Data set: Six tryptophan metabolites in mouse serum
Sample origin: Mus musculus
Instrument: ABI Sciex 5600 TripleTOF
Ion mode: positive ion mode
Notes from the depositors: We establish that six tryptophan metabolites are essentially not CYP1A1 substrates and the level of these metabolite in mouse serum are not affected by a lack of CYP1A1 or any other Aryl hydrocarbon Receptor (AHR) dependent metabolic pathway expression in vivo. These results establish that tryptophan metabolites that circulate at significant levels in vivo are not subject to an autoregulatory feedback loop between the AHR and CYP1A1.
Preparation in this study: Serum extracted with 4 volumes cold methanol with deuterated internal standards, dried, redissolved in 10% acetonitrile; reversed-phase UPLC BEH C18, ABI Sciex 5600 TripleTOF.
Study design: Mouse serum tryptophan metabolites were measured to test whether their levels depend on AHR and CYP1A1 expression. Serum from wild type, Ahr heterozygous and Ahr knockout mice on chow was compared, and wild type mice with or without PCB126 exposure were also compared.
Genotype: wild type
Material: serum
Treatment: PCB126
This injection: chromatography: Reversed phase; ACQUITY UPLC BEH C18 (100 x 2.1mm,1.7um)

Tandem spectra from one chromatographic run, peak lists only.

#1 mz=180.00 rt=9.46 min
large, 20-100%: 120.952

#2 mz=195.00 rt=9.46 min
small, 0-20%: 67.053
large, 20-100%: 89.059, 93.071, 135.044, 135.119, 163.079

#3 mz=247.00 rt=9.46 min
small, 0-20%: 175.149, 201.125
large, 20-100%: 84.960, 124.088, 172.868, 205.910, 219.103

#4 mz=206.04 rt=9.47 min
large, 20-100%: 73.030, 134.100

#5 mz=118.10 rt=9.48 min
small, 0-20%: 56.938, 58.941, 59.930, 71.937, 76.932, 89.937, 100.940
large, 20-100%: 55.934, 58.065, 59.073, 71.929, 72.936

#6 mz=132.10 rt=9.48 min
small, 0-20%: 56.933, 71.928, 72.941, 89.937, 103.960
large, 20-100%: 55.934, 62.928, 72.934, 73.939, 90.901

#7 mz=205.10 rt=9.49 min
small, 0-20%: 93.067, 101.062
large, 20-100%: 55.935, 101.056, 118.056, 130.927, 131.083, 146.060, 149.025, 159.116, 187.077, 205.102

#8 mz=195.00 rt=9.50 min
small, 0-20%: 163.080, 167.075
large, 20-100%: 121.096, 149.136, 163.072, 176.923

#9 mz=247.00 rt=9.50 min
small, 0-20%: 102.057, 205.911
large, 20-100%: 107.074, 121.106, 143.919, 201.037, 229.131, 246.999

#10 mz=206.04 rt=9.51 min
large, 20-100%: 55.934, 73.027, 146.886

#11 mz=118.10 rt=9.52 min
small, 0-20%: 55.053, 59.072, 59.931, 76.934
large, 20-100%: 55.934, 58.065, 71.928, 72.936, 89.941

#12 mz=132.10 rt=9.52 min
small, 0-20%: 55.935, 56.929, 71.932, 73.939, 86.094, 89.941, 90.936, 90.943, 103.950, 113.961, 114.961
large, 20-100%: 62.928, 72.936, 90.903

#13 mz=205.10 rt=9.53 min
small, 0-20%: 55.936
large, 20-100%: 91.061, 117.939, 121.105, 127.052, 145.092, 205.100

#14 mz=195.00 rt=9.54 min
small, 0-20%: 79.059, 89.061
large, 20-100%: 72.933, 121.105, 177.089

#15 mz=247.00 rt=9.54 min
large, 20-100%: 228.939

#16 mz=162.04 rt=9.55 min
small, 0-20%: 57.932, 70.066, 72.939, 102.943, 116.073, 144.071
large, 20-100%: 73.028, 116.066

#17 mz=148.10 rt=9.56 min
large, 20-100%: 61.929

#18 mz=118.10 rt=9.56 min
small, 0-20%: 56.941, 57.934, 57.940, 59.073, 59.930, 76.930
large, 20-100%: 55.934, 58.065, 71.928, 72.937, 89.938

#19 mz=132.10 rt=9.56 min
small, 0-20%: 55.936, 62.928, 62.985, 71.929, 71.935, 73.938, 86.095, 89.939, 89.946, 90.937, 100.930, 103.953, 113.962
large, 20-100%: 72.935, 90.902

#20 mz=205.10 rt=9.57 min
small, 0-20%: 146.055
large, 20-100%: 149.029, 160.086, 163.969, 187.066

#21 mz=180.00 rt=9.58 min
large, 20-100%: 134.067

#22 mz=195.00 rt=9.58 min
small, 0-20%: 69.071
large, 20-100%: 58.941, 77.034, 121.063, 121.100, 135.116, 139.004, 167.067

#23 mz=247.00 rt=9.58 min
small, 0-20%: 79.051, 124.081, 124.091, 205.917
large, 20-100%: 172.862

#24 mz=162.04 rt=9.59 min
small, 0-20%: 55.933, 57.935, 58.945, 70.063, 98.958, 98.963, 99.968, 102.943, 143.967, 144.073
large, 20-100%: 73.028, 116.070

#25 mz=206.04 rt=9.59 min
large, 20-100%: 115.053, 146.902, 164.909

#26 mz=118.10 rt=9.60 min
small, 0-20%: 56.046, 56.940, 59.072, 59.928, 61.924, 76.933, 89.938, 98.961
large, 20-100%: 55.933, 58.065, 71.929, 72.936

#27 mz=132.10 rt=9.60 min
small, 0-20%: 55.934, 56.939, 71.931, 72.934, 89.937, 90.942, 102.954, 103.960, 113.949, 113.957
large, 20-100%: 62.928, 73.938, 90.902

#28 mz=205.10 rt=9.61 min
small, 0-20%: 53.940, 96.938
large, 20-100%: 118.063, 146.064, 188.065

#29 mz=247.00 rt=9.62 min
large, 20-100%: 59.051

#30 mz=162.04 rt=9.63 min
small, 0-20%: 56.965, 144.069
large, 20-100%: 70.065, 73.028, 116.069

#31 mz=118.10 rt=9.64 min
small, 0-20%: 59.073, 59.930, 76.928
large, 20-100%: 55.934, 58.064, 71.928, 72.937, 89.939

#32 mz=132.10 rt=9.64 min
small, 0-20%: 56.944, 62.980, 71.928, 73.935, 89.936, 89.942, 90.940, 103.955
large, 20-100%: 55.934, 62.929, 72.936, 90.903

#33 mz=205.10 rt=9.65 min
small, 0-20%: 77.035, 100.933, 143.080
large, 20-100%: 55.938, 130.930, 149.027, 177.095, 186.905

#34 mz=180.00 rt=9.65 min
large, 20-100%: 138.968

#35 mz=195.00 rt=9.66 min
small, 0-20%: 55.053, 167.111
large, 20-100%: 77.039, 91.058, 95.084, 121.036, 121.102, 135.115, 136.051, 167.065, 177.122

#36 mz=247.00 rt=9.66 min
large, 20-100%: 55.052, 141.067, 145.098, 172.856, 187.902, 229.121

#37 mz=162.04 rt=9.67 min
small, 0-20%: 57.929, 58.944, 70.061, 72.932, 98.962, 130.955, 146.102
large, 20-100%: 73.028, 116.070

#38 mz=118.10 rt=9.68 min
small, 0-20%: 56.945, 59.071, 59.929, 68.941, 76.928, 100.943
large, 20-100%: 55.935, 58.064, 71.928, 72.937, 89.940

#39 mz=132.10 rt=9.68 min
small, 0-20%: 71.928, 73.936, 73.943, 89.941, 90.937, 103.956
large, 20-100%: 55.933, 62.929, 72.935, 90.902

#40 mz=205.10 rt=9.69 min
small, 0-20%: 159.115
large, 20-100%: 55.934, 56.940, 79.050, 101.056, 118.064, 130.923, 145.932

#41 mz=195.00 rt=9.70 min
small, 0-20%: 91.055, 159.116
large, 20-100%: 77.035, 79.051, 95.046, 121.060, 135.112, 136.043, 153.933, 154.034, 163.077

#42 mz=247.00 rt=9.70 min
small, 0-20%: 128.865, 229.080, 229.132
large, 20-100%: 81.069, 107.090, 172.860, 205.904

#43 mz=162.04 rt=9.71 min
small, 0-20%: 57.934, 58.940, 70.067, 82.016, 98.954, 144.062, 146.082
large, 20-100%: 73.028, 116.072

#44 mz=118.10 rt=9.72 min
small, 0-20%: 56.048, 56.940, 57.935, 59.930, 76.927, 100.944
large, 20-100%: 55.934, 58.064, 59.073, 71.928, 72.936, 89.940

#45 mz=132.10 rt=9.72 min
small, 0-20%: 55.933, 56.935, 71.929, 89.939, 90.940, 103.949, 113.954
large, 20-100%: 62.930, 72.935, 73.938, 90.904

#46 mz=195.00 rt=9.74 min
small, 0-20%: 131.052, 137.102
large, 20-100%: 77.040, 93.068, 95.046, 108.049, 109.104, 149.086, 163.036, 177.134

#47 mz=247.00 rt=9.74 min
large, 20-100%: 140.862, 145.104, 172.866, 228.854, 229.110, 229.138

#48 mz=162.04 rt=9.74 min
small, 0-20%: 57.936, 70.064, 102.942, 148.959
large, 20-100%: 73.029, 116.070

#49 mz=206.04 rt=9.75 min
large, 20-100%: 146.889

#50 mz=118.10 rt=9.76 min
small, 0-20%: 59.073, 59.929, 76.934, 89.939, 98.962
large, 20-100%: 55.934, 58.066, 71.929, 72.936

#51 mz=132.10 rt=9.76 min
small, 0-20%: 56.932, 56.940, 63.929, 71.931, 73.938, 89.939, 90.941, 103.958, 113.954, 113.959
large, 20-100%: 55.935, 62.928, 72.935, 90.903

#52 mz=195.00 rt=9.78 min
small, 0-20%: 54.989, 81.071, 105.074
large, 20-100%: 133.033, 135.069, 152.056, 163.072, 167.074, 177.092

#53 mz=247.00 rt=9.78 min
large, 20-100%: 121.097, 172.869, 187.903, 219.129

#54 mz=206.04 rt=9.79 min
large, 20-100%: 206.122

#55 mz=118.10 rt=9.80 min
small, 0-20%: 56.050, 58.944, 59.930, 76.931, 98.965
large, 20-100%: 55.934, 58.065, 59.072, 71.928, 72.937, 89.940

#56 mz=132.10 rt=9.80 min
small, 0-20%: 56.937, 67.934, 71.927, 71.933, 73.938, 89.939, 90.940, 90.977, 103.956, 113.954, 113.962
large, 20-100%: 55.933, 62.929, 72.937, 90.905

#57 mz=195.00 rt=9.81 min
large, 20-100%: 51.021, 77.039, 107.087, 109.065, 137.088, 163.069, 177.094

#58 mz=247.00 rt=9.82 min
large, 20-100%: 55.936, 81.069, 172.853, 205.913, 205.926

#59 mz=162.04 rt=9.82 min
small, 0-20%: 55.933, 58.943, 70.066, 102.945, 144.064
large, 20-100%: 73.028, 116.069

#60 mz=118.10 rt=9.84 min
small, 0-20%: 56.941, 57.933, 59.073, 59.928, 76.929
large, 20-100%: 55.934, 58.065, 71.929, 72.937, 89.939

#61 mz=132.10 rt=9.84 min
small, 0-20%: 55.935, 56.933, 71.930, 73.939, 89.941, 90.941
large, 20-100%: 62.929, 72.936, 90.903

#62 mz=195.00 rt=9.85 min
small, 0-20%: 93.067
large, 20-100%: 77.035, 153.019, 154.033, 167.065

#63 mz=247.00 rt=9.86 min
large, 20-100%: 84.959, 112.982, 158.971, 159.078, 169.075, 172.859, 205.905, 206.109

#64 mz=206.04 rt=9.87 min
large, 20-100%: 73.030

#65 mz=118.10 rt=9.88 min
small, 0-20%: 56.942, 57.933, 59.073, 59.931, 76.932, 89.937
large, 20-100%: 55.935, 58.064, 71.928, 72.936

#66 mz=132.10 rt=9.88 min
small, 0-20%: 61.928, 62.929, 71.928, 73.940, 89.939, 90.944, 100.932, 103.953, 113.954
large, 20-100%: 55.933, 72.936, 90.901

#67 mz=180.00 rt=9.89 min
large, 20-100%: 120.953

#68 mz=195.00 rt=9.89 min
small, 0-20%: 95.049
large, 20-100%: 78.044, 93.065, 108.054, 163.079, 167.074, 181.905

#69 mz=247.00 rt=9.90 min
large, 20-100%: 124.085, 187.908, 228.868, 229.129, 233.859

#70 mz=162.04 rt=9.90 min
small, 0-20%: 57.938, 72.043, 99.970, 131.078
large, 20-100%: 70.065, 73.028, 116.072

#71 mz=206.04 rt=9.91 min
large, 20-100%: 206.114

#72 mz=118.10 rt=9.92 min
small, 0-20%: 57.934, 59.929, 76.927, 83.929
large, 20-100%: 55.934, 58.064, 59.071, 71.929, 72.936, 89.939

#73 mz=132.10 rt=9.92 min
small, 0-20%: 55.934, 56.933, 62.982, 67.936, 71.928, 86.096, 89.934, 89.942, 90.939, 102.950, 103.953, 113.962
large, 20-100%: 62.929, 72.933, 73.937, 90.904

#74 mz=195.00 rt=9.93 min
large, 20-100%: 77.033, 91.055, 95.047, 121.070, 149.131
